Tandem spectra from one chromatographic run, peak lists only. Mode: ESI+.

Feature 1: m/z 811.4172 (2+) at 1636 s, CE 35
1222.4904=88 / 1166.4899=59 / 1165.5465=164 / 1164.4635=71 / 1066.4498=84 / 1065.4395=49 / 995.4435=41 / 793.9490=87 / 788.4885=199 / 737.4736=335 /
736.7974=999 / 727.8702=49 / 723.5946=46 / 722.8389=122 / 680.9565=84 / 680.2565=498 / 667.0038=46 / 666.1733=89

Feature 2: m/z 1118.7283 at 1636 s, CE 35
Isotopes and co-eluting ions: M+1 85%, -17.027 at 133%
1058.3563=754 / 956.8065=376 / 901.2273=521 / 794.7174=999 / 660.2104=481 / 655.9446=423 / 575.5581=615

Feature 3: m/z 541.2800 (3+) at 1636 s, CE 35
737.4286=50 / 736.5340=999 / 680.0188=55 / 525.7278=44 / 509.6526=103 / 491.3554=138

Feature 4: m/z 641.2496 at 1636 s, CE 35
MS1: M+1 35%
623.1509=999 / 613.2547=513 / 609.3597=147 / 597.2958=48 / 460.0895=64 / 448.1104=80 / 436.2538=58 / 429.1842=481 / 397.3470=103

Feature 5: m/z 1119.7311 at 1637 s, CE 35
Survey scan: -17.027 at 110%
1072.8837=206 / 989.1136=221 / 939.6356=999 / 906.5656=407 / 891.4210=452 / 864.3558=333 / 794.3059=649 / 778.4326=545 / 485.3941=289

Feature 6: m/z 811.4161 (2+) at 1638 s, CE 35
1222.4586=58 / 1165.4751=140 / 1164.5187=68 / 1066.4498=57 / 1065.4824=46 / 793.9073=69 / 788.5357=178 / 737.9257=42 / 736.9078=999 / 728.1182=51 /
723.5264=53 / 722.7983=100 / 680.9881=107 / 680.2474=350 / 666.2685=85

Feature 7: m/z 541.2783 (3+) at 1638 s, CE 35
736.5250=999 / 680.0923=48 / 525.6440=69 / 509.6450=75 / 491.3272=119

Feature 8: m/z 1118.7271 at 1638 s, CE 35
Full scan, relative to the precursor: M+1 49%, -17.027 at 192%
1100.6318=267 / 1082.2048=187 / 971.8472=171 / 956.2072=999 / 805.4379=300 / 794.4468=770 / 793.2469=56 / 776.4266=699 / 687.8257=327 / 485.3998=150 /
483.9088=82 / 413.4953=129

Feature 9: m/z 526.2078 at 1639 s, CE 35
517.8631=178 / 516.9278=153 / 509.0908=592 / 508.3326=999 / 507.7001=131 / 490.0982=262 / 489.2888=71 / 488.6651=237 / 477.2607=103 / 472.5453=163 /
465.0958=220 / 463.0302=471 / 461.3185=70 / 459.4802=64 / 437.2297=81 / 421.2917=204 / 409.3532=104 / 405.0475=62 / 398.3178=85 / 397.4816=133 /
385.2427=151 / 384.2428=67 / 379.2424=181 / 375.1514=70 / 365.9389=89 / 365.1904=342 / 362.0793=114 / 361.1254=91 / 345.0767=239 / 327.1570=641 /
317.2325=107 / 304.1100=282 / 289.2324=64 / 276.3414=204 / 223.0279=336 / 191.2422=150

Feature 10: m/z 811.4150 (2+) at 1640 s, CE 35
1222.4729=74 / 1166.4963=71 / 1165.4982=203 / 1164.4733=70 / 1066.4684=71 / 793.7548=102 / 788.9932=79 / 788.3235=166 / 737.9645=41 / 736.9668=999 /
736.3359=143 / 728.1328=54 / 722.7617=123 / 681.0180=178 / 680.2634=461 / 666.1740=118

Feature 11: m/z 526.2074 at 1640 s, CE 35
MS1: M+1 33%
511.7510=215 / 509.2587=452 / 508.3439=999 / 507.3917=564 / 494.9378=74 / 493.2645=90 / 490.0573=76 / 489.4124=307 / 488.5472=115 / 447.3057=195 /
446.3508=88 / 436.3766=80 / 425.2397=64 / 405.7723=351 / 404.1751=248 / 396.4714=71 / 384.8821=205 / 384.1826=160 / 383.3491=172 / 379.1345=129 /
366.3472=72 / 365.2908=81 / 353.2246=80 / 346.9326=109 / 345.2654=954 / 343.2972=113 / 327.3085=288 / 325.3170=166 / 314.0686=233 / 303.2346=92 /
278.2026=313 / 265.1736=140 / 258.2220=128 / 256.9901=166 / 234.2350=66 / 229.2663=50

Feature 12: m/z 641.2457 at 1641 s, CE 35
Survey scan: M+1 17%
623.2272=839 / 614.2043=165 / 613.2833=969 / 609.3083=260 / 608.2704=59 / 597.1999=159 / 581.3715=54 / 479.0470=52 / 477.8032=84 / 466.2438=87 /
448.1951=269 / 436.1044=46 / 429.2445=999 / 411.2982=43 / 397.1701=270 / 260.1858=79 / 247.2885=72 / 195.1554=167

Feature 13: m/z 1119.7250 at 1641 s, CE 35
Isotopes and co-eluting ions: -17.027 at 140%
1101.1812=75 / 1083.6000=169 / 1068.0740=607 / 1061.5944=214 / 957.2346=999 / 921.3979=143 / 903.2321=348 / 840.1184=235 / 795.2933=410 / 686.9719=252 /
609.5221=68 / 487.4581=81

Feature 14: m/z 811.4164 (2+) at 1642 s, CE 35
1222.5452=67 / 1166.5764=59 / 1165.5527=199 / 1164.6232=81 / 1066.4426=104 / 1065.4562=52 / 793.5711=105 / 788.9789=86 / 788.3062=154 / 737.4631=335 /
736.7955=999 / 723.4719=60 / 722.7359=81 / 681.0919=182 / 680.2365=473 / 667.0044=45 / 666.2092=138

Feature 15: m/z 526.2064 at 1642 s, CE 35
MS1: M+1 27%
516.8723=141 / 515.5353=50 / 509.5067=110 / 508.2325=613 / 496.2708=98 / 495.0502=124 / 489.9386=180 / 482.0881=53 / 479.9288=161 / 472.4509=114 /
460.7371=61 / 455.8209=210 / 379.1956=212 / 376.2823=187 / 375.2579=48 / 365.0939=116 / 347.1019=74 / 346.1268=106 / 345.0580=999 / 330.0830=64 /
327.1372=107 / 322.8444=81 / 296.2639=54 / 234.2013=54

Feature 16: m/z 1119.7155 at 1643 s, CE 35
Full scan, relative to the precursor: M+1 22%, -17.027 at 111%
1108.4348=170 / 1101.8721=82 / 1101.1704=586 / 1090.9828=61 / 1083.2515=287 / 1074.9531=214 / 1033.0262=170 / 982.6881=265 / 957.2593=999 / 939.6940=538 /
876.1583=99 / 861.2798=147 / 795.4106=176 / 777.1790=197 / 616.3397=183 / 397.9306=304

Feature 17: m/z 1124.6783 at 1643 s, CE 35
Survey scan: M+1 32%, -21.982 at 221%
1106.5979=226 / 1066.4946=999 / 995.7250=55

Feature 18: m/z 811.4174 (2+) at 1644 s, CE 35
1222.5116=82 / 1166.5334=52 / 1165.5151=162 / 1164.4780=75 / 1066.4800=73 / 793.8597=110 / 788.4866=200 / 737.0394=999 / 736.3585=162 / 728.1238=45 /
723.5116=79 / 722.8286=81 / 680.3951=595 / 666.2288=108

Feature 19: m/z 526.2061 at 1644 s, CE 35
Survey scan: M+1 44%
516.5554=243 / 511.5662=173 / 509.3383=342 / 508.0762=774 / 499.3990=83 / 498.7667=130 / 495.9092=144 / 493.9440=121 / 491.5758=61 / 490.3914=48 /
489.3005=68 / 482.0607=111 / 480.5722=174 / 472.5683=53 / 464.3325=70 / 457.2499=54 / 453.3788=65 / 445.2294=53 / 437.1034=129 / 419.0793=69 /
402.1152=119 / 397.3138=145 / 379.2300=189 / 373.3340=76 / 371.0369=84 / 366.9952=74 / 363.0052=76 / 359.7629=155 / 355.2795=95 / 347.2020=83 /
345.0593=999 / 327.0804=354 / 307.9579=69 / 251.3056=46 / 233.2598=89 / 177.1283=55

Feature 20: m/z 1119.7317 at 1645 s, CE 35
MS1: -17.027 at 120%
1101.1248=606 / 986.8740=809 / 957.6393=605 / 927.6980=999 / 835.5273=299 / 796.3715=418 / 795.4354=515 / 781.5655=975

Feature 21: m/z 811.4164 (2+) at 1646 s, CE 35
1222.4423=67 / 1166.5183=48 / 1165.5396=166 / 1164.4612=51 / 1066.5056=63 / 1065.3679=49 / 794.1819=55 / 793.4850=48 / 788.5293=221 / 737.9597=54 /
736.9413=999 / 728.6567=45 / 723.0294=130 / 680.8588=139 / 680.1847=357 / 666.2148=104

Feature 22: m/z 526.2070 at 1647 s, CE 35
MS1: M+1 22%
519.6673=112 / 509.1582=43 / 508.2398=387 / 507.3100=84 / 494.1176=59 / 491.0150=83 / 482.2678=85 / 471.9146=42 / 457.0521=50 / 452.9327=54 /
401.8027=58 / 373.0024=58 / 366.0191=63 / 364.3104=54 / 363.1562=92 / 344.9615=999 / 327.1786=174 / 325.4048=51 / 260.2748=45 / 195.1196=52

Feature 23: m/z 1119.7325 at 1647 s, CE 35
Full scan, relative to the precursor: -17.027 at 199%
1020.7097=999 / 988.7769=295 / 427.2650=151

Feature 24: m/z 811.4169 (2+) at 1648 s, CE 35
1222.5167=68 / 1166.4934=47 / 1165.5118=174 / 1164.5282=77 / 1066.5527=70 / 1065.4305=55 / 802.0258=42 / 793.6157=100 / 788.9359=99 / 788.3309=146 /
737.4764=337 / 736.7502=999 / 728.1356=59 / 723.4615=51 / 722.7669=127 / 680.9842=168 / 680.2249=430 / 666.8354=43 / 666.2104=122

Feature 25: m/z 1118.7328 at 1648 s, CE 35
987.8308=308 / 956.1774=999 / 569.4160=152

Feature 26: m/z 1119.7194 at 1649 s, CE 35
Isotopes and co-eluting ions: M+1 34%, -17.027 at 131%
1101.2067=999 / 1092.4310=918 / 1075.3022=134 / 998.3872=238 / 807.1284=349 / 794.9851=426 / 680.7069=284

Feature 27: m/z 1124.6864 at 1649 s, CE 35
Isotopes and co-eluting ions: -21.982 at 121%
1106.5667=294 / 1067.6921=44 / 1066.6678=999 / 1066.0442=235 / 1038.6581=55 / 995.4972=100

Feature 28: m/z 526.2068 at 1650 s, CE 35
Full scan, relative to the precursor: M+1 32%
517.3265=208 / 509.3013=309 / 508.4250=999 / 507.2119=928 / 494.0437=129 / 490.1346=723 / 483.8638=301 / 480.0723=74 / 479.4048=174 / 463.0510=356 /
454.2307=217 / 448.9778=313 / 445.1983=99 / 444.1592=100 / 442.3452=173 / 440.1681=66 / 428.9574=103 / 426.4348=353 / 423.2220=67 / 389.3998=91 /
379.0904=190 / 367.1042=146 / 363.3903=90 / 354.0388=92 / 351.3900=121 / 349.2249=123 / 344.6760=843 / 341.9813=93 / 327.1045=404 / 304.2549=320 /
303.2173=156 / 298.1056=186 / 294.1002=66 / 285.2151=82 / 275.1893=85 / 190.8059=199

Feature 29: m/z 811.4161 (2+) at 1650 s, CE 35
1222.5807=79 / 1166.5210=62 / 1165.5767=157 / 1164.5918=85 / 1066.4832=59 / 1065.4210=47 / 802.1006=50 / 793.9990=75 / 793.3573=48 / 789.1147=67 /
788.3195=159 / 737.4667=352 / 736.7886=999 / 727.9977=46 / 722.9526=175 / 680.9848=181 / 680.2382=499 / 666.1985=129

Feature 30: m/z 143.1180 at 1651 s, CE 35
125.0063=999 / 101.9894=286

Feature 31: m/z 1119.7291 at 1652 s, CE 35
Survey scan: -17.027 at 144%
1075.5582=809 / 1065.6715=398 / 1058.4746=451 / 1005.5110=999 / 957.6853=125 / 843.2916=521 / 819.4775=180 / 801.2781=428 / 744.4701=478 / 699.1409=368

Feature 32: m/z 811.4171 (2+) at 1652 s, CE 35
1222.5352=54 / 1166.5623=61 / 1165.5557=122 / 1164.5305=69 / 1065.5168=47 / 794.1322=65 / 788.4993=200 / 737.8817=78 / 736.9304=999 / 722.9125=134 /
680.5080=370 / 679.8099=73 / 666.9390=46 / 666.1997=79

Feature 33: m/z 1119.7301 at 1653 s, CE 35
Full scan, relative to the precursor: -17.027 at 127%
1101.4166=490 / 1031.7114=322 / 955.8119=999 / 923.1824=597 / 903.6509=231 / 795.5910=315 / 646.6066=260 / 605.5430=568 / 503.3441=261 / 418.9752=804 /
380.2027=317

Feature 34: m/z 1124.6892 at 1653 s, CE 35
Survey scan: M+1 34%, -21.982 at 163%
1106.5591=301 / 1067.5537=43 / 1066.6586=999 / 1066.0557=338 / 995.5674=88

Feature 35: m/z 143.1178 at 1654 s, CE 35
125.0694=999 / 107.1165=81 / 102.0245=307

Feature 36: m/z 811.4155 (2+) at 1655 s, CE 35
1222.4990=59 / 1221.6747=51 / 1166.5330=51 / 1165.5331=168 / 1164.5140=76 / 1066.4910=76 / 802.0717=53 / 793.9916=72 / 793.2339=41 / 789.1166=65 /
788.2817=179 / 737.4681=287 / 736.7341=999 / 727.8210=51 / 723.5247=62 / 722.7164=110 / 680.9865=152 / 680.2394=486 / 666.3557=167

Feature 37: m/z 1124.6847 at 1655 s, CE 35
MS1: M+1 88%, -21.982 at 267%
1106.5975=231 / 1066.4828=999 / 995.5310=65

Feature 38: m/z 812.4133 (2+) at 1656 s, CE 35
1224.5284=47 / 1222.5674=57 / 1167.5034=134 / 1166.5474=111 / 1165.6028=117 / 1068.4630=51 / 1067.4647=50 / 803.1741=55 / 794.9707=105 / 794.2266=75 /
789.3731=272 / 738.4009=182 / 737.6961=999 / 736.7371=256 / 728.9604=46 / 724.0777=88 / 723.3231=107 / 681.4007=350 / 680.5422=353 / 667.2318=80 /
666.4777=67

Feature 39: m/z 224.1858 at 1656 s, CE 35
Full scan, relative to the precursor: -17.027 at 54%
210.0054=84 / 209.0376=46 / 208.1635=348 / 207.1701=999 / 198.7677=118 / 197.0653=184 / 196.1461=80 / 193.0771=58 / 192.2261=169 / 190.1157=100 /
188.8256=194 / 184.1175=41 / 183.1011=226 / 182.1217=54 / 177.9139=88 / 162.1434=42 / 161.1776=73 / 154.0826=71 / 150.1361=58 / 148.0620=90 /
142.0798=106 / 96.0034=116

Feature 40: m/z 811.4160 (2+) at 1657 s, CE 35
1222.5935=92 / 1221.6587=54 / 1166.5093=67 / 1165.5912=172 / 1164.6029=89 / 1066.4734=90 / 1065.4006=48 / 995.4254=51 / 793.5043=92 / 788.5703=244 /
738.0285=61 / 737.0438=999 / 736.4350=220 / 727.9092=66 / 723.0115=204 / 680.3918=658 / 666.3569=199

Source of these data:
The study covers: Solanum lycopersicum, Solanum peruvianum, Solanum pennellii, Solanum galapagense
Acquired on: LTQ-FT (Thermo Fisher Scientific)
This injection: tissue: fruit; cultivar: LA0372; organism: Solanum peruvianum
Study: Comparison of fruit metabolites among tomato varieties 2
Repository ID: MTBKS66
